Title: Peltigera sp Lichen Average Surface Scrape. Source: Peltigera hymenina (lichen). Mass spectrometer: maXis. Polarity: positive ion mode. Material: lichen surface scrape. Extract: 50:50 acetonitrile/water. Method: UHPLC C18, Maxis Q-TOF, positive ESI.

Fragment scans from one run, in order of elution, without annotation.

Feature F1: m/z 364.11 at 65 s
strong (>30%): 151.02 165.07 167.03 183.09 275.09 305.86 364.11
medium (5-30%): 111.04 182.04 212.49 268.96 276.10 294.98 322.86

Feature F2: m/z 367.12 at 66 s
strong (>30%): 367.12
medium (5-30%): 323.87 365.11
weak (<5%): 193.85 194.07 219.02 281.06 283.11 284.59 305.86 326.28 328.86 364.11 364.62

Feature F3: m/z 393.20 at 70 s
strong (>30%): 393.21
medium (5-30%): 65.34 129.11 173.12 307.02 307.25 325.00
weak (<5%): 84.83 173.25 176.06 194.15 253.14 268.36 375.23

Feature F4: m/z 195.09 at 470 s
strong (>30%): 195.09
medium (5-30%): 48.87 57.81 77.02 85.95 143.37 152.95 152.98 164.46 176.49 178.06 179.07 190.97 195.03

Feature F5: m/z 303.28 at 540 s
strong (>30%): 58.31 102.37 113.00 119.04 202.12 207.05 210.43 242.24 256.96 257.86 280.86 281.37 301.35 303.16

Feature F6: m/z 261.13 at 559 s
strong (>30%): 261.13
medium (5-30%): 91.05 128.06 149.55 176.34 188.12 189.96 194.75 208.77 219.17 219.95 221.34 236.32 261.06

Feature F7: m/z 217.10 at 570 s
strong (>30%): 217.10
medium (5-30%): 66.74 127.93 135.53 157.34 158.96 160.91 176.94 182.93 190.69 203.95 210.39 214.93 216.93

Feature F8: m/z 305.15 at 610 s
strong (>30%): 305.16
medium (5-30%): 51.69 88.89 172.86 208.46 225.49 228.28 239.36 263.02 263.48 264.90 281.92 282.97 284.74

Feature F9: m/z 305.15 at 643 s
strong (>30%): 305.15
medium (5-30%): 96.67 122.06 195.23 215.45 218.76 218.86 238.92 245.00 263.90 274.61 293.66 305.07 305.24

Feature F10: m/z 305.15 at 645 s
strong (>30%): 305.15
medium (5-30%): 65.63 130.56 133.25 139.12 169.05 240.39 246.90 255.88 266.40 284.76 285.22 300.90 303.20

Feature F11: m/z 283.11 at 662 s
strong (>30%): 283.11
medium (5-30%): 45.07 78.49 102.41 139.00 143.24 169.63 177.11 195.12 210.97 211.06 228.73 247.23 281.10

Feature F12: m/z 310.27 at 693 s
strong (>30%): 310.27
medium (5-30%): 200.86 230.52 239.94 241.06 247.99 260.93 271.15 285.75 286.92 293.99 294.67 308.25 310.14

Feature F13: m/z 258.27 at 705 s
strong (>30%): 84.10 115.98 151.02 157.71 161.91 203.08 206.83 214.92 233.94 237.92 238.93 239.15 248.46 258.28

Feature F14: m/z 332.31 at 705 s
strong (>30%): 332.31
medium (5-30%): 78.59 105.40 269.03 269.94 270.28 275.93 278.98 280.50 283.90 290.84 293.88 308.88 315.43

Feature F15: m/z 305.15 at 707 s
strong (>30%): 305.16
medium (5-30%): 66.06 80.24 81.57 103.95 110.63 203.65 214.88 230.69 231.02 247.47 261.91 263.90 280.18

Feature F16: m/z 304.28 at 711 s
strong (>30%): 304.28
medium (5-30%): 45.02 105.39 131.98 208.02 256.26 286.27
weak (<5%): 92.85 118.08 193.71 207.86 209.86 247.08 262.86

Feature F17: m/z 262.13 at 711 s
strong (>30%): 126.56 262.13
medium (5-30%): 52.20 59.11 131.70 160.28 163.76 178.84 186.36 189.73 224.90 244.02 260.16 260.29

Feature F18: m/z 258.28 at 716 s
strong (>30%): 256.27 256.30 258.28
medium (5-30%): 84.94 100.96 109.60 148.62 160.99 210.01 214.09 234.33 235.87 239.21 258.66

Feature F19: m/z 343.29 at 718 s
strong (>30%): 240.23
medium (5-30%): 98.69 132.75 132.97 144.15 170.08 170.22 177.10 183.18 239.24 241.23 247.38 302.10 310.02

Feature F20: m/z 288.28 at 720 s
strong (>30%): 288.29
medium (5-30%): 50.31 83.76 103.08 188.15 218.02 244.26 246.53 253.71 263.76 265.90 268.26 269.28 286.28

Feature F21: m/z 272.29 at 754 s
strong (>30%): 272.29
medium (5-30%): 158.96 265.76 270.31
weak (<5%): 60.60 131.32 164.74 169.54 203.18 221.33 257.08 260.64 261.57 262.33

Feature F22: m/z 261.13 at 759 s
strong (>30%): 261.13
medium (5-30%): 261.19
weak (<5%): 100.95 111.18 115.96 162.01 174.20 176.97 198.55 227.60 230.63 236.10 255.60 261.04

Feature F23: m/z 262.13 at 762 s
strong (>30%): 50.51 51.03 74.79 78.10 92.06 106.88 154.48 177.41 180.10 185.68 219.90 256.20 262.13 262.19

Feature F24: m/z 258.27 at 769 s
strong (>30%): 256.30 258.28
medium (5-30%): 68.93 100.41 139.08 170.97 173.25 197.68 204.45 207.87 217.56 219.63 235.94 240.43

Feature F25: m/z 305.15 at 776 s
strong (>30%): 305.16
medium (5-30%): 60.41 162.88 235.14 236.05 245.89 265.04 274.31 292.25 305.01 305.21
weak (<5%): 64.94 263.86 303.16

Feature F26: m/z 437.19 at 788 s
strong (>30%): 437.19
medium (5-30%): 213.05 265.92 281.14 348.25 357.36 381.38 384.25 411.95 426.61 434.24 434.79 437.09 437.36

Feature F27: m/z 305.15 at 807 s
strong (>30%): 305.16
medium (5-30%): 249.18
weak (<5%): 77.78 100.59 141.05 181.77 223.91 240.97 245.88 268.60 283.90 286.15 287.09 305.20

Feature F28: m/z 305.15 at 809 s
strong (>30%): 305.16
medium (5-30%): 249.18 263.12
weak (<5%): 95.30 130.94 134.35 245.08 250.19 262.82 280.86 283.96 303.11 303.15 304.97

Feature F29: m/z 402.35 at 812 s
strong (>30%): 283.26 402.36
medium (5-30%): 284.27
weak (<5%): 182.55 265.87 323.21

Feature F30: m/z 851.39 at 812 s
strong (>30%): 437.19
medium (5-30%): 438.20 439.20

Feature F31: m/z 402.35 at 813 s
strong (>30%): 283.26 402.36
medium (5-30%): 284.26
weak (<5%): 258.04

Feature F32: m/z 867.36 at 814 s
strong (>30%): 453.17
medium (5-30%): 454.17 455.17

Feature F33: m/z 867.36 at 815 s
strong (>30%): 453.17
medium (5-30%): 454.17 455.17

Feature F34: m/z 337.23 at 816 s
strong (>30%): 337.23
medium (5-30%): 239.16
weak (<5%): 105.42 113.00 153.37 159.97 208.33 210.82 237.09 251.12 268.13 274.26 275.17 281.17

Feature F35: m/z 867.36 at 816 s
strong (>30%): 453.17
medium (5-30%): 454.17 455.17
weak (<5%): 453.07

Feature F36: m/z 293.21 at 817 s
strong (>30%): 293.21
medium (5-30%): 59.54 76.86 109.94 125.53 132.98 134.11 139.05 155.34 160.93 161.00 219.18 227.59 291.28

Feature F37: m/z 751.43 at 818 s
strong (>30%): 337.23 437.19
medium (5-30%): 338.24 339.24 438.20
weak (<5%): 71.49 705.94

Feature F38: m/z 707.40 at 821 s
strong (>30%): 437.19
medium (5-30%): 293.21 438.19 439.19
weak (<5%): 211.63 257.66 303.12 348.43 349.26 538.40

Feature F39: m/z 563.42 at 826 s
strong (>30%): 293.21
medium (5-30%): 294.21 295.22
weak (<5%): 180.90 226.95

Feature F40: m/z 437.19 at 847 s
strong (>30%): 437.19 437.23
medium (5-30%): 172.11 219.17 225.87 237.15 265.11 304.12 313.13 380.01 393.26 421.36 422.34 422.39

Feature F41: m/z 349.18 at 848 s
strong (>30%): 349.18
medium (5-30%): 147.12 184.57 184.89 201.93 227.56 228.88 254.04 257.05 270.42 282.91 286.81 325.98 349.31

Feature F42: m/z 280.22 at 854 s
strong (>30%): 280.22
medium (5-30%): 58.89 121.10 123.02 151.75 182.75 188.90 198.77 221.43 231.95 256.37 269.26 280.04 280.16

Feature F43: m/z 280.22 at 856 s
strong (>30%): 280.22
medium (5-30%): 122.50 206.99 211.03 213.93 218.12 233.06 278.19
weak (<5%): 124.12 133.10 178.94 223.09 236.94 254.95

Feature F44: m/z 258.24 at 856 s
strong (>30%): 240.23 258.24
medium (5-30%): 45.43 73.63 77.81 88.87 107.87 126.35 136.21 139.99 152.63 189.86 205.16 210.15

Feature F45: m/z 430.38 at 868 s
strong (>30%): 311.29 430.39
medium (5-30%): 312.30 313.29

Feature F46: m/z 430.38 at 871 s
strong (>30%): 311.30 430.39
medium (5-30%): 312.30
weak (<5%): 313.30

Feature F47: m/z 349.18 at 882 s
strong (>30%): 349.18
medium (5-30%): 83.29 100.57 146.76 165.09 180.97 302.05 315.28 317.37 329.14 331.27 332.30 334.28
weak (<5%): 275.89

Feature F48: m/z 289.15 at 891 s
strong (>30%): 289.15
medium (5-30%): 134.22 176.99 177.03 191.03 207.87 213.08 233.09 234.09 244.84 251.10
weak (<5%): 74.70 197.34 232.85

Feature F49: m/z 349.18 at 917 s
strong (>30%): 349.18
medium (5-30%): 113.63 182.42 220.35 267.86 315.18 316.27 317.51 324.10 329.31 335.29 339.71 347.25 349.06

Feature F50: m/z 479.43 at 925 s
strong (>30%): 461.43 479.44
medium (5-30%): 66.81 173.15 292.08 315.27 321.32 322.33 332.05 419.34 421.36 424.17 462.43 477.32

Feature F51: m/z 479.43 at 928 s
strong (>30%): 321.33 461.43 479.44
medium (5-30%): 132.91 153.48 168.06 225.14 322.32 359.56 400.04 421.36 422.37 423.37 462.44

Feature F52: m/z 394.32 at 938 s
strong (>30%): 394.33
medium (5-30%): 81.77 106.49 121.22 172.99 191.19 223.97 274.85 298.21 311.91 351.86 369.73 392.31 394.21

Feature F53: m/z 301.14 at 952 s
strong (>30%): 301.14
weak (<5%): 103.38 104.97 118.17 134.17 152.87 153.52 178.11 183.22 195.40 241.32 245.08 248.68 301.07

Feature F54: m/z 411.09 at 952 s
strong (>30%): 411.09
medium (5-30%): 197.83 221.16 252.09 278.17 305.89 365.14 405.22
weak (<5%): 123.08 133.98 225.05 304.93 354.04 391.13

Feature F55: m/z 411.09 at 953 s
strong (>30%): 411.09
weak (<5%): 154.15 220.11 250.17 295.76 309.18 324.12 335.39 397.47 408.22 409.17 409.38 411.00 411.32

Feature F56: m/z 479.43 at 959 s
strong (>30%): 461.43 479.44
medium (5-30%): 125.11 126.12 154.05 226.15 301.14 321.32 379.15 409.00 421.36 462.43 463.43 477.43

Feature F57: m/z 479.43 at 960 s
strong (>30%): 461.43 462.43 479.44
medium (5-30%): 133.02 135.08 151.04 154.57 161.11 225.14 225.45 321.33 421.36 441.28 479.38

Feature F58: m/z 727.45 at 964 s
strong (>30%): 727.46
weak (<5%): 192.09 252.87 310.86 350.27 444.31 449.35 612.02 704.29 707.95 711.08 724.50 727.12 727.25

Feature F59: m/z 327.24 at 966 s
strong (>30%): 327.25
medium (5-30%): 53.92 106.94 150.40 156.53 219.18 227.14 236.41 243.89 285.27 286.30 288.95 311.21 325.23

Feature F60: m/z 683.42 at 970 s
strong (>30%): 683.43
weak (<5%): 227.12 243.13 276.38 295.19 371.21 479.22 508.18 560.58 564.38 597.32 625.03 668.56 671.35

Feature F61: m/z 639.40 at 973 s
strong (>30%): 639.40
weak (<5%): 185.07 197.75 271.16 287.15 303.14 368.66 404.29 454.77 553.28 637.43 639.17 639.26 639.33

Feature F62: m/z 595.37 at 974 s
strong (>30%): 595.38
weak (<5%): 61.45 109.10 149.13 155.07 156.07 171.05 186.09 199.13 287.14 509.26 550.36 579.51 595.49

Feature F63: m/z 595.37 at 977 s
strong (>30%): 595.38
weak (<5%): 170.09 191.92 199.10 214.10 215.90 327.59 331.27 365.60 375.20 509.27 535.90 588.89 593.18

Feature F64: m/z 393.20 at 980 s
strong (>30%): 393.21
medium (5-30%): 141.05 153.90 157.10 258.06 260.93 353.86 365.68 368.52 373.20 376.29 386.21 390.95 391.24

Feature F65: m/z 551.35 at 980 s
strong (>30%): 551.36
weak (<5%): 107.26 171.06 185.09 186.08 199.10 216.10 287.17 432.28 465.25 479.28 481.25 492.17 531.49

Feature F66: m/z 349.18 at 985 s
strong (>30%): 349.18
medium (5-30%): 103.34 150.08 180.10 190.48 194.11 196.18 199.80 206.11 210.12 259.86 313.64 346.78 347.20

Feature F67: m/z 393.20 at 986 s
strong (>30%): 393.21
medium (5-30%): 111.11 122.94 127.00 165.10 224.06 229.87 257.95 268.05 379.22 384.13 391.16 391.21 391.30

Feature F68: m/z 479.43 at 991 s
strong (>30%): 461.43 479.44
medium (5-30%): 125.11 225.14 227.16 321.32 421.36 423.38 462.43 463.43
weak (<5%): 133.03 242.06 271.97 477.28

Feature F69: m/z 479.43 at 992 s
strong (>30%): 461.43 479.44
medium (5-30%): 225.14 226.14 227.16 421.36 422.36 423.37 441.29 462.43 463.42 479.32 479.37
weak (<5%): 315.28

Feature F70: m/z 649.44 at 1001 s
strong (>30%): 649.45
medium (5-30%): 133.00 296.18 309.20 319.23 323.17 342.26 364.02 447.90 579.91 633.82 646.37 647.42 649.23

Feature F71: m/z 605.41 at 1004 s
strong (>30%): 605.42
medium (5-30%): 139.89 173.08 208.03 209.16 232.14 239.87 301.13 311.17 331.27 337.25 542.52 547.31 603.85

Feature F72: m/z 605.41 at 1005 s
strong (>30%): 605.42
medium (5-30%): 173.07 226.94 345.30 410.85 413.44 455.39 461.11 514.39 516.60 570.35 589.52 593.04 605.54

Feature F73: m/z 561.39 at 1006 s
strong (>30%): 561.39
medium (5-30%): 283.22 287.20 337.26 411.09 423.80 478.20 519.32 546.51 553.43 558.37 559.37 559.50 561.13

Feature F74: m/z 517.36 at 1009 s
strong (>30%): 517.37
medium (5-30%): 130.03 184.88 214.79 221.38 227.94 243.96 357.06 401.26 411.02 437.09 456.33 510.93 517.20

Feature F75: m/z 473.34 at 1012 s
strong (>30%): 473.34
medium (5-30%): 139.73 205.18 235.20 235.83 265.96 278.42 293.81 301.61 303.27 323.34 373.27 467.06 471.34

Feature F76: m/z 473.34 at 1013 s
strong (>30%): 473.34
weak (<5%): 117.00 189.05 216.88 278.07 287.37 301.52 302.02 365.62 373.49 399.37 407.30 426.32 471.30

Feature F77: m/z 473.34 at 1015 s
strong (>30%): 473.34
medium (5-30%): 226.98 389.02 390.02
weak (<5%): 200.95 203.19 210.37 242.95 243.12 260.51 406.07 408.84 430.04 471.29

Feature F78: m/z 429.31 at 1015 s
strong (>30%): 429.32
medium (5-30%): 226.95 429.25
weak (<5%): 96.28 135.04 144.98 158.97 165.05 195.82 247.00 275.74 298.83 309.20 383.33

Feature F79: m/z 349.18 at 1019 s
strong (>30%): 349.18
weak (<5%): 158.74 163.01 176.96 205.12 221.15 264.01 309.21 333.29 338.81 343.50 346.34 347.05 347.16

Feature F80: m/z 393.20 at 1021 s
strong (>30%): 393.21
medium (5-30%): 82.65 122.05 140.01 140.96 172.75 207.16 229.23 251.95 297.24 302.93 345.09 373.36 393.30

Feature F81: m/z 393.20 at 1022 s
strong (>30%): 393.21
medium (5-30%): 125.99 155.61 163.09 164.11 173.11 276.20 308.98 351.17 376.32 376.88 391.31 393.29 393.33

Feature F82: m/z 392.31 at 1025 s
strong (>30%): 276.19 374.30 392.31
medium (5-30%): 108.04 123.08 192.10 226.98 264.20 277.75 321.76 356.79 375.33 377.32 390.26

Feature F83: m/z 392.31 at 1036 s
strong (>30%): 262.18 392.31
medium (5-30%): 45.89 136.08 150.02 192.13 207.17 220.26 246.20 261.17 307.26 308.26 374.30 392.25

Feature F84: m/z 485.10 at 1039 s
strong (>30%): 485.11
medium (5-30%): 169.01 226.95 236.14 283.00 378.45 438.99 465.44 482.28 482.45 482.81 483.30 485.00 485.32

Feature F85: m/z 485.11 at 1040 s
strong (>30%): 485.11
weak (<5%): 180.83 213.11 272.43 313.02 373.10 424.18 438.88 465.43 468.22 482.29 483.35 485.06 485.28

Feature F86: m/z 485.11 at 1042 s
strong (>30%): 485.11
weak (<5%): 217.74 251.09 312.26 342.20 368.81 421.38 439.16 441.30 482.27 483.26 483.35 483.38 485.50

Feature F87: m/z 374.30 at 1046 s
strong (>30%): 374.30
medium (5-30%): 82.99 96.48 129.76 138.92 143.09 146.27 247.15 260.21 265.52 305.15 314.81 329.24 364.23

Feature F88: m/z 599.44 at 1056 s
strong (>30%): 599.45
medium (5-30%): 173.08 177.39 195.06 349.22 355.24 361.15 370.39 430.90 435.35 468.42 561.02 580.46 599.36

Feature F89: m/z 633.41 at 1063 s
strong (>30%): 633.42
medium (5-30%): 115.27 123.04 158.96 190.14 226.95 269.01 269.97 362.92 462.50 535.44 573.55 633.09 633.52

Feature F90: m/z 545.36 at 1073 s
strong (>30%): 545.36
medium (5-30%): 186.12 190.15 207.16 211.12 246.11 247.20 347.23 511.82 539.67 542.34 543.33 543.42 545.53

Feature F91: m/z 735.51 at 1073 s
strong (>30%): 735.52
medium (5-30%): 121.43 144.10 226.95 248.96 301.13 362.93 444.32 474.39 597.44 609.42 619.31 669.01 735.83
